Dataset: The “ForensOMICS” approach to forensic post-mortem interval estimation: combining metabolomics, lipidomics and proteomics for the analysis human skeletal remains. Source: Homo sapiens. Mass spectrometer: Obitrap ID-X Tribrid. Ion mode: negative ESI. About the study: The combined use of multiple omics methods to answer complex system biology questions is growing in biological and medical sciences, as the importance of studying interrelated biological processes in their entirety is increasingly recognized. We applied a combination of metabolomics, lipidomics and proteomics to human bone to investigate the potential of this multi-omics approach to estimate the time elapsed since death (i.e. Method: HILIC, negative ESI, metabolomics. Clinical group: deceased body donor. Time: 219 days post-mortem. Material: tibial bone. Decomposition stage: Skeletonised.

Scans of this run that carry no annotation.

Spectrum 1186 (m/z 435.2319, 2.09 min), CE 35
[85.9923,9]
[89.0642,10]
[112.9850,25]
[122.1051,10]
[299.0247,16]
[299.2575,100]
[367.2448,86]

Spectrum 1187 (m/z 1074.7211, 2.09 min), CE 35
[156.9834,14]
[157.9212,12]
[164.1270,12]
[182.9350,13]
[203.2539,14]
[220.0949,13]
[296.2794,15]
[297.8620,14]
[325.1838,16]
[326.9216,15]
[339.1983,100]
[462.5182,16]
[677.7611,16]
[1038.6757,17]

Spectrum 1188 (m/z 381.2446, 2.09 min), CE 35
[62.0628,9]
[109.1477,9]
[176.8998,14]
[253.0895,11]
[372.3647,8]
[381.2448,100]

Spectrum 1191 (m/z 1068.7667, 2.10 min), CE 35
[133.1586,7]
[142.9617,7]
[162.9793,7]
[211.1276,8]
[218.9891,8]
[224.0986,8]
[275.0521,9]
[303.9399,9]
[319.2295,100]
[519.9500,10]
[541.5940,13]
[551.9456,12]
[593.7556,9]
[681.9969,9]

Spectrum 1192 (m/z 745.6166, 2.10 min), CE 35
[109.9330,9]
[216.2572,8]
[232.8677,9]
[271.7472,9]
[299.2572,100]
[342.8545,9]
[373.8272,9]
[414.1760,11]
[440.9505,9]
[471.8047,10]
[472.1653,11]
[473.2802,15]
[478.7896,9]
[557.9437,11]

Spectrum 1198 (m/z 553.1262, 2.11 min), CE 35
[87.1048,16]
[174.0314,17]
[223.0271,44]
[225.0064,100]
[299.0255,18]
[373.3274,16]

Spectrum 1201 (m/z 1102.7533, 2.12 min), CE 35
[105.9372,16]
[119.0396,17]
[247.9991,32]
[255.8788,31]
[283.1083,42]
[319.2295,100]
[353.2130,60]
[435.4175,37]
[527.4260,32]
[923.4824,38]

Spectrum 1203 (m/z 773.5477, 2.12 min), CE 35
[158.9745,6]
[281.1960,4]
[314.7243,4]
[337.2597,4]
[473.2796,17]
[474.2843,7]
[509.3492,3]
[525.3747,6]
[526.3783,13]
[595.3821,6]
[600.9606,3]
[727.4811,3]
[735.5179,100]
[737.5242,15]

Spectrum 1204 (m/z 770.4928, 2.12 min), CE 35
[207.1489,4]
[242.1858,5]
[281.1966,3]
[299.2069,4]
[337.2590,5]
[355.2693,5]
[508.3478,4]
[525.3745,20]
[581.4373,5]
[734.5151,100]
[770.4911,38]

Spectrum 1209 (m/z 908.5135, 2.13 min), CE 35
[99.9251,4]
[100.9329,74]
[115.9200,42]
[158.9746,100]
[434.6705,2]
[727.3533,2]
[819.6375,3]

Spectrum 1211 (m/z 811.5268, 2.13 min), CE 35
[134.1711,2]
[236.8550,2]
[337.2599,4]
[355.2730,2]
[424.9948,3]
[506.4674,2]
[539.3908,9]
[581.4384,3]
[748.5304,100]
[767.6586,2]
[811.5264,22]

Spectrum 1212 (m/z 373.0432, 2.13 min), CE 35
[97.9348,6]
[133.0288,23]
[143.1490,6]
[163.0391,27]
[169.9701,7]
[177.0183,100]
[181.0496,11]
[225.0057,9]
[305.2146,9]
[316.2708,7]
[357.0125,20]

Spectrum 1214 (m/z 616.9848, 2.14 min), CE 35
[76.0174,14]
[87.1229,16]
[176.9929,15]
[263.1945,17]
[295.9477,14]
[375.8952,16]
[409.7605,20]
[423.2660,14]
[457.6519,14]
[462.2841,17]
[480.2951,100]
[481.2982,35]
[570.3448,43]

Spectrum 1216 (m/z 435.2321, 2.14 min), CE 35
[83.8836,13]
[89.1020,13]
[112.9850,22]
[128.9119,15]
[147.0238,16]
[149.0087,18]
[165.0399,40]
[167.0368,16]
[257.2603,14]
[280.7994,16]
[299.0243,21]
[299.2578,100]
[367.2441,64]

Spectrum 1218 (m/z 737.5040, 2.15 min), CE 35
[151.0870,4]
[165.0280,4]
[184.2002,4]
[190.2363,4]
[298.2478,4]
[367.2943,6]
[392.0495,4]
[415.8191,4]
[450.3679,18]
[456.1847,4]
[468.3781,23]
[498.3889,13]
[524.8212,4]
[693.5123,100]

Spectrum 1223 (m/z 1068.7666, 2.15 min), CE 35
[109.9521,15]
[121.0977,18]
[121.9945,16]
[127.0598,14]
[141.0030,21]
[268.9872,23]
[273.1499,24]
[292.7455,22]
[319.2294,100]
[466.7977,21]
[788.6220,23]
[880.5091,25]

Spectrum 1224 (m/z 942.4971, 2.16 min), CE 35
[99.0196,11]
[100.9329,97]
[115.9199,79]
[132.8986,19]
[137.0531,15]
[158.9744,100]
[167.8761,20]
[219.2470,19]
[236.7787,23]
[238.2932,18]
[870.1161,24]
[891.7993,25]

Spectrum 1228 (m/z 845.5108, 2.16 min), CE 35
[99.1353,7]
[100.0643,7]
[113.8571,10]
[158.9751,14]
[172.0192,14]
[173.1994,15]
[449.8264,16]
[618.1682,15]
[748.1786,18]
[753.0291,16]
[782.5141,100]

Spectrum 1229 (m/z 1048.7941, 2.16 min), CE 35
[101.9693,42]
[109.9308,48]
[214.8019,79]
[261.1929,90]
[346.7311,100]
[360.7404,95]
[393.3341,85]
[466.9764,86]
[564.4162,87]
[564.7910,95]

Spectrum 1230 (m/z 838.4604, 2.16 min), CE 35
[122.1306,13]
[146.1235,16]
[156.0888,16]
[158.9745,27]
[169.1569,16]
[212.1906,16]
[380.2545,20]
[415.4418,19]
[596.3726,21]
[616.6057,21]
[749.5308,23]
[759.4603,100]
[775.4398,24]
[803.4890,84]

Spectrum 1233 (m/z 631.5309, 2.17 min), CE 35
[81.0055,9]
[114.0782,10]
[125.9643,9]
[150.1308,9]
[158.9203,8]
[158.9751,11]
[191.8035,9]
[238.0526,9]
[297.2415,12]
[299.2577,100]

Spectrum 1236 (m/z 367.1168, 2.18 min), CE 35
[68.9977,13]
[89.0327,7]
[174.0360,8]
[226.0621,13]
[239.0508,9]
[254.0573,11]
[295.1314,11]
[297.1110,13]
[298.0469,15]
[299.2574,59]
[321.2404,8]
[323.1277,14]
[356.0294,7]
[367.1169,100]

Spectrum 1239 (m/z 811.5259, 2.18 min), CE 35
[99.1190,4]
[100.9328,8]
[104.0981,4]
[158.9746,6]
[210.1766,6]
[404.4540,7]
[407.8186,7]
[408.2623,7]
[412.2243,6]
[594.7449,7]
[615.8647,8]
[748.5309,100]
[806.3842,8]
[811.5275,26]

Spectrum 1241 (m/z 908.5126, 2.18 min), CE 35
[100.9329,86]
[112.8903,6]
[113.1166,7]
[115.9200,44]
[125.9444,6]
[147.0161,8]
[152.8055,8]
[158.9744,100]
[160.8296,8]
[161.1440,7]
[208.1904,9]
[243.8939,9]
[270.8527,9]
[294.7285,10]

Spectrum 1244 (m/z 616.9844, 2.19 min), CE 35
[84.9902,22]
[97.9046,9]
[98.0879,9]
[109.0106,9]
[128.9396,11]
[222.1353,10]
[375.2362,16]
[480.2954,100]
[481.3000,29]
[570.3458,45]
[571.3468,24]

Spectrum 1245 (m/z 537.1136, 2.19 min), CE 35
[91.0215,12]
[112.9849,39]
[135.9389,16]
[223.0271,100]
[227.8299,13]
[239.0580,15]
[260.7410,13]
[342.3315,13]
[414.7926,13]
[450.4057,17]

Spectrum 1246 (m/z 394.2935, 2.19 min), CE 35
[68.4125,11]
[80.6594,12]
[83.0776,12]
[137.1642,14]
[144.5007,14]
[170.5854,14]
[173.4032,100]
[173.4122,22]
[238.6827,14]
[330.1221,13]

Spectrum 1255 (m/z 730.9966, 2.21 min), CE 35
[100.9335,15]
[134.9875,46]
[256.7691,13]
[282.3133,12]
[363.2298,13]
[411.2556,14]
[451.3727,31]
[462.2878,25]
[469.3844,34]
[501.0397,13]
[515.9092,15]
[552.3387,25]
[684.4357,28]
[694.5221,100]

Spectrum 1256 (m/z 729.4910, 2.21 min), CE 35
[112.9854,7]
[130.0875,16]
[167.0806,5]
[168.1139,9]
[185.1664,6]
[186.1246,6]
[298.2501,6]
[408.7789,5]
[411.2614,6]
[450.3715,34]
[468.3824,32]
[498.3920,8]
[693.5194,100]
[729.4960,82]

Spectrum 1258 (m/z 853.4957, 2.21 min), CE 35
[92.8589,9]
[100.9329,79]
[100.9361,12]
[102.1260,9]
[115.9200,43]
[158.9745,100]
[209.9248,17]
[326.1514,17]
[507.7038,19]
[730.6695,19]
[814.5730,17]

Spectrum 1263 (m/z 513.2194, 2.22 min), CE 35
[79.9568,10]
[213.9441,3]
[403.1533,5]
[440.7108,3]
[467.3150,5]
[475.1064,4]
[477.2422,11]
[513.2192,100]

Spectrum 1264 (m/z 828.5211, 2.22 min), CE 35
[97.8883,6]
[104.8457,5]
[104.8593,5]
[116.1155,5]
[156.8805,7]
[341.1093,11]
[413.2149,9]
[453.8917,10]
[459.7676,11]
[782.5150,100]

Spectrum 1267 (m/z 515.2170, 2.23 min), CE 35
[79.9568,10]
[124.9294,3]
[174.9551,23]
[186.8541,4]
[242.9417,7]
[264.9572,4]
[469.3321,9]
[489.8225,4]
[515.2168,100]

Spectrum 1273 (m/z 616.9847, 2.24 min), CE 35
[100.9331,10]
[104.8516,13]
[145.0654,9]
[162.0905,10]
[202.7595,10]
[375.2381,19]
[412.1445,11]
[462.2849,16]
[480.2952,100]
[481.2966,24]
[511.7660,11]
[570.3451,41]
[571.3469,11]

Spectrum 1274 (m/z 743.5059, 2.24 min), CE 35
[130.0866,10]
[239.2008,6]
[311.7699,7]
[314.8990,8]
[367.8050,7]
[441.2673,8]
[450.3680,34]
[468.3786,26]
[498.3899,14]
[507.3730,8]
[686.7795,8]
[707.5295,100]
[712.4501,6]
[743.5059,60]

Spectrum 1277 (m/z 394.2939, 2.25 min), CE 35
[98.9845,97]
[152.9730,100]
[164.8764,85]
[304.3050,88]
[308.2881,88]
[379.6700,95]

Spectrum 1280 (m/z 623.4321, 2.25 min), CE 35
[100.1210,11]
[112.8893,10]
[158.9747,13]
[214.7695,13]
[255.0583,12]
[295.2248,11]
[320.8334,11]
[326.1906,59]
[623.4337,100]

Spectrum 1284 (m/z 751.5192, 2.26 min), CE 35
[92.9974,7]
[96.0530,8]
[106.1152,7]
[122.1428,7]
[158.9747,11]
[196.9440,11]
[448.3520,37]
[466.3637,37]
[488.1554,12]
[496.3719,25]
[514.0121,13]
[538.4766,13]
[618.3687,13]
[705.5136,100]

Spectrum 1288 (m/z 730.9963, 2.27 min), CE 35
[134.9877,100]
[158.9750,32]
[181.7795,21]
[266.2938,19]
[278.1922,20]
[286.9723,24]
[309.2990,23]
[410.1387,22]
[462.2870,47]
[552.3365,43]
[594.3838,38]
[684.4344,71]
[694.5194,51]

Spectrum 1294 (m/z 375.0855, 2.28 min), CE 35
[77.0830,2]
[102.9562,9]
[110.0578,3]
[183.0571,2]
[218.0655,2]
[234.8420,2]
[311.1493,4]
[329.1589,4]
[332.0686,2]
[359.0553,8]
[360.0623,72]
[375.0856,100]

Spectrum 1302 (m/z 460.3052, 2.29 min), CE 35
[76.9309,88]
[83.0516,80]
[125.8573,77]
[251.2417,91]
[414.3069,100]

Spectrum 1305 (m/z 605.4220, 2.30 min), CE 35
[100.9329,71]
[112.9850,43]
[115.9202,48]
[158.9748,98]
[173.2114,23]
[291.1961,71]
[307.1721,56]
[325.1833,100]
[502.9865,23]
[516.3030,23]
[575.9080,25]
[605.4247,92]

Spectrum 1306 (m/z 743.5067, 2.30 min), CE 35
[99.9604,14]
[190.9847,20]
[226.8449,23]
[274.8201,24]
[312.2631,30]
[320.0370,24]
[450.3675,38]
[468.3779,64]
[545.6337,31]
[598.2225,24]
[661.6802,27]
[707.5297,100]
[711.4525,27]
[743.5036,73]

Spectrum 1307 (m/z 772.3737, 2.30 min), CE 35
[100.9331,68]
[115.9202,23]
[143.9512,26]
[145.9616,22]
[158.9745,100]
[203.9356,27]
[221.8460,29]
[328.8380,31]
[352.7342,31]
[441.7777,30]
[462.2864,63]
[540.6031,31]
[594.3813,72]
[726.4769,55]

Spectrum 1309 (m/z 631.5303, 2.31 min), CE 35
[98.0234,19]
[106.9738,21]
[121.9925,22]
[170.9740,23]
[299.2581,100]
[381.7468,21]
[434.3187,26]
[602.2908,25]

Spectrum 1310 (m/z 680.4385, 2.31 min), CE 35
[88.0108,1]
[96.9594,4]
[336.3678,1]
[635.4192,5]
[680.4388,100]

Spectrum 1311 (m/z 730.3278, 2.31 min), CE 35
[95.8810,25]
[100.9337,65]
[104.9099,31]
[115.9206,28]
[144.9947,25]
[158.9756,100]
[184.8986,23]
[237.8992,24]
[328.8641,23]
[462.2876,84]
[528.4694,22]
[552.3398,68]
[594.3845,35]
[684.4384,83]

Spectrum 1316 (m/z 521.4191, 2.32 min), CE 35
[112.9850,100]
[153.9480,15]
[225.1848,32]
[248.8983,37]
[248.9592,49]
[299.0247,25]
[418.9919,20]
[521.4203,98]

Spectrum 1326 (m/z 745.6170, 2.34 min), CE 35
[99.0551,25]
[99.0695,26]
[137.9956,43]
[189.1656,37]
[216.8878,49]
[220.7981,43]
[279.7105,46]
[299.2575,100]
[329.0616,56]
[338.4060,47]
[395.7721,55]
[531.6066,50]
[609.1017,46]
[724.3299,50]

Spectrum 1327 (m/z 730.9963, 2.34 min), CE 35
[91.0344,36]
[115.9207,38]
[134.9873,46]
[377.8197,46]
[462.2876,100]
[526.8664,38]
[542.5245,36]
[552.3364,75]
[594.3817,49]
[684.4344,85]
[694.5230,41]

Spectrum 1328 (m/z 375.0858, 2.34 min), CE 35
[77.0458,7]
[84.9501,7]
[102.9562,32]
[160.1421,6]
[307.9912,6]
[318.6776,6]
[359.0557,8]
[360.0624,100]
[375.0856,90]

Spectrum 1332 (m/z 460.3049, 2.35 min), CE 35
[103.9307,93]
[160.9491,94]
[288.1562,96]
[367.6833,100]

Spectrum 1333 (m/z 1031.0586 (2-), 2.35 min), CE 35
[173.4073,100]
[439.2256,17]
[593.2819,21]
[714.3353,48]
[714.8381,29]
[824.8829,18]
[845.4883,23]
[845.9813,25]
[875.4971,49]
[875.9944,30]
[897.5117,35]
[1475.4329,17]
[1651.2551,16]
[1996.9753,20]

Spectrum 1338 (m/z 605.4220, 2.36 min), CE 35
[100.9331,43]
[112.9849,18]
[115.9202,16]
[158.9747,41]
[184.0915,19]
[265.0712,13]
[279.2324,16]
[291.1953,53]
[307.1725,80]
[325.1830,100]
[331.0468,17]
[389.8181,15]
[605.4254,67]

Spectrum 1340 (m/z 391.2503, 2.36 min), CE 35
[70.0199,12]
[91.0290,12]
[126.9432,12]
[174.9025,16]
[186.9284,100]
[254.9156,73]
[283.2629,95]
[308.1338,14]
[364.4333,15]
[383.7906,12]
[391.2506,37]

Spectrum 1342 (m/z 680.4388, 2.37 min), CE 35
[193.8906,6]
[200.9957,6]
[202.9572,7]
[204.1785,6]
[271.0773,5]
[400.0999,6]
[419.6851,6]
[493.7521,7]
[505.5135,6]
[599.4919,6]
[658.6998,6]
[680.4393,100]

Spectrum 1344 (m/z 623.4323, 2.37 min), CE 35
[95.8559,15]
[100.9326,15]
[104.8860,16]
[218.2570,14]
[326.1904,37]
[332.2254,15]
[623.4331,100]

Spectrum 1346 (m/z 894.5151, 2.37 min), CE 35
[92.8694,36]
[147.0537,48]
[167.8258,61]
[218.2534,66]
[232.9591,63]
[431.5198,74]
[504.7526,68]
[876.5023,100]

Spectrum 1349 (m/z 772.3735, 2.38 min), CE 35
[100.9330,88]
[115.9198,68]
[143.8690,26]
[158.9744,100]
[159.1983,21]
[161.1225,23]
[205.9409,26]
[222.8646,23]
[267.9953,24]
[295.0656,30]
[462.2854,38]
[579.5507,28]
[594.3799,51]
[765.7247,30]

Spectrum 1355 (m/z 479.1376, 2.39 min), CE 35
[71.0166,23]
[91.0561,25]
[111.1114,22]
[127.9109,30]
[151.9785,26]
[242.0573,37]
[270.0523,66]
[394.0934,24]
[443.1613,100]

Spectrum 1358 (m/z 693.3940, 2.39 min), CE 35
[104.8560,18]
[109.9477,16]
[112.9848,19]
[347.2217,14]
[419.2717,18]
[449.3061,16]
[466.8184,15]
[545.1347,18]
[629.5121,15]
[655.4186,100]

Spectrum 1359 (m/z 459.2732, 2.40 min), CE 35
[82.0270,15]
[108.8689,15]
[142.0338,19]
[148.8873,16]
[186.9284,80]
[217.0984,15]
[254.9156,100]
[322.9012,27]
[339.1593,30]
[353.1038,16]
[413.3057,19]

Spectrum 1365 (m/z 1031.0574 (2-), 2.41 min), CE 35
[173.4070,100]
[184.1806,15]
[216.3017,14]
[296.1828,13]
[329.4554,17]
[366.8289,14]
[436.2065,15]
[714.3379,43]
[824.8845,16]
[845.4817,19]
[875.4982,50]
[897.5144,25]
[986.0494,16]
[1438.3254,20]

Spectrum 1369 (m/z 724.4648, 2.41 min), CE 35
[104.8852,6]
[112.9369,3]
[121.0634,4]
[240.9222,4]
[259.1334,4]
[374.0362,4]
[649.4380,41]
[679.4486,4]
[724.4701,100]

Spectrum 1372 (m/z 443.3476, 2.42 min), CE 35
[102.9564,100]
[104.8545,46]
[110.9749,62]
[137.9919,41]
[191.7799,40]
[238.9311,65]
[393.0875,42]
[443.3537,41]

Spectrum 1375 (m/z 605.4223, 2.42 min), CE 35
[77.9454,13]
[100.9329,61]
[112.9545,16]
[115.9201,30]
[123.9160,13]
[158.9745,57]
[279.2320,15]
[291.1950,37]
[307.1726,32]
[325.1826,100]
[350.3936,16]
[508.0029,14]
[567.4006,15]
[605.4235,77]

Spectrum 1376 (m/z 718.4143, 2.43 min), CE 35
[266.8977,86]
[290.0081,88]
[484.2078,100]
[487.5729,97]
[585.3575,94]
[651.0570,96]

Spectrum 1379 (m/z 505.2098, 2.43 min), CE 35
[259.0819,4]
[441.1935,100]
[459.2038,5]

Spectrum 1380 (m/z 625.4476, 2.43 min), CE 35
[88.9655,14]
[100.9331,16]
[104.8890,13]
[158.9747,27]
[315.0622,24]
[326.1898,23]
[336.7610,15]
[339.1041,19]
[374.8229,13]
[447.1567,26]
[472.7688,17]
[625.4485,100]

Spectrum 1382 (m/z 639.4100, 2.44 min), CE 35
[136.9566,17]
[172.9462,19]
[177.8709,18]
[186.8185,19]
[273.7086,18]
[309.1884,30]
[311.2026,34]
[325.1821,21]
[327.1979,46]
[329.2143,23]
[465.0968,20]
[536.3777,18]
[593.4269,33]
[639.4091,100]

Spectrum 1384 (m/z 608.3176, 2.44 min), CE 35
[89.0723,67]
[116.9866,66]
[158.9751,100]
[173.9090,74]
[246.9741,72]
[342.3028,79]
[350.3315,79]
[379.6920,84]
[485.7985,80]

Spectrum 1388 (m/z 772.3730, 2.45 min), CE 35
[100.9329,68]
[115.9201,32]
[153.0210,20]
[158.9744,100]
[174.1115,21]
[190.7975,24]
[205.0034,26]
[209.0286,22]
[231.0104,24]
[312.1865,24]
[462.2835,63]
[516.2216,28]
[594.3817,89]
[726.4756,53]

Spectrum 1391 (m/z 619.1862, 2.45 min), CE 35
[100.9330,95]
[115.9200,54]
[121.1469,5]
[158.9746,100]
[215.8758,4]
[314.0316,5]
[365.7156,5]
[573.3439,11]

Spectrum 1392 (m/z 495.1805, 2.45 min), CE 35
[225.0064,33]
[227.0035,24]
[233.9798,8]
[417.3755,8]
[441.1936,100]
[459.2025,9]
[464.3161,7]
[495.1810,10]

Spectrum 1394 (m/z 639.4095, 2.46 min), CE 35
[147.1620,20]
[213.0948,24]
[276.3240,24]
[279.2314,23]
[291.8534,21]
[293.2112,35]
[309.1883,24]
[311.2040,55]
[313.2197,37]
[327.1992,50]
[329.2141,40]
[463.2716,100]
[505.3191,93]
[595.3666,67]

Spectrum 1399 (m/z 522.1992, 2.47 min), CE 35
[104.8646,83]
[204.9720,78]
[209.0514,88]
[222.1941,83]
[241.8496,86]
[261.8964,98]
[321.3181,83]
[375.8936,86]
[394.7024,85]
[412.1480,89]
[476.3188,100]
[482.7120,90]

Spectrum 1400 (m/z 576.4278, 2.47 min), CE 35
[96.9595,10]
[119.0823,4]
[127.8842,5]
[179.8407,4]
[187.7906,4]
[224.8463,4]
[243.7623,4]
[254.2569,4]
[303.7867,3]
[393.8031,4]
[394.7442,4]
[474.9033,4]
[576.4280,100]

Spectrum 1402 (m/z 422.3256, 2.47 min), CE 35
[78.8752,32]
[89.0239,48]
[97.1040,30]
[130.0212,29]
[149.1902,28]
[244.0088,100]
[376.1055,63]
[387.8596,31]

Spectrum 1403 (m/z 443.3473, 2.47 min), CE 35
[74.9214,27]
[102.9562,100]
[110.9751,42]
[155.9215,26]
[159.8818,29]
[168.8639,28]
[222.1356,36]
[230.1531,26]
[239.1072,37]
[356.3905,29]
[382.4125,33]
[408.4607,30]

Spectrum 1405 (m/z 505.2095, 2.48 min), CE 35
[223.0268,2]
[441.1931,4]
[442.1952,4]
[443.1927,100]
[461.2036,7]

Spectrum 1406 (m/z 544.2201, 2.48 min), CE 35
[84.0085,46]
[84.9803,7]
[271.9631,8]
[350.9059,8]
[391.2307,9]
[441.1937,47]
[446.5161,9]
[462.2843,9]
[480.2955,72]
[498.3060,100]

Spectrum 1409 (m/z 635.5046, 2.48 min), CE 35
[106.9799,11]
[145.0821,13]
[198.1814,13]
[269.7306,13]
[303.2318,100]
[460.3783,12]

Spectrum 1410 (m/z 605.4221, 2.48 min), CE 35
[100.9330,63]
[112.9849,22]
[158.9745,57]
[167.8907,12]
[200.8739,14]
[235.8928,13]
[247.2052,14]
[291.1953,41]
[307.1726,14]
[325.1830,100]
[360.9034,13]
[413.2415,12]
[448.4895,12]
[605.4224,87]

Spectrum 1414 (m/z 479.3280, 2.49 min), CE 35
[128.1660,5]
[199.1698,7]
[228.0352,5]
[282.2503,12]
[333.8222,6]
[370.0302,6]
[479.3278,100]

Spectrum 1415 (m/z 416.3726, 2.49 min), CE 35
[84.0085,100]
[100.9331,40]
[161.9509,33]
[173.0497,26]
[203.1784,31]
[248.0475,25]
[257.2415,28]
[380.4386,32]

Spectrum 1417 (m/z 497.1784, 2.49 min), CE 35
[112.8913,46]
[187.2295,55]
[390.2103,50]
[442.1954,100]

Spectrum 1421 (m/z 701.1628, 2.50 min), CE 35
[91.0221,60]
[114.8660,27]
[223.0287,100]
[299.0258,32]
[357.4060,28]
[398.0205,32]
[501.1625,47]
[583.4368,28]
[655.4248,63]
[683.2759,35]

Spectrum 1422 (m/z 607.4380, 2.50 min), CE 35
[166.1142,13]
[207.0372,13]
[293.2103,22]
[326.1897,19]
[607.4383,100]

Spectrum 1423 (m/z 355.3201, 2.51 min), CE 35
[85.0494,4]
[97.9151,3]
[98.8806,4]
[98.8840,4]
[112.1225,4]
[355.3201,100]

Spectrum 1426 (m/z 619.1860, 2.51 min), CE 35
[79.8708,6]
[100.9330,93]
[112.0282,5]
[115.9200,54]
[132.0720,6]
[158.9746,100]
[265.3093,5]
[360.7168,5]

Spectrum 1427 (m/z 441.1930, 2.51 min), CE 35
[66.0047,5]
[141.8741,6]
[191.0054,6]
[214.0254,6]
[329.6647,6]
[441.1938,100]
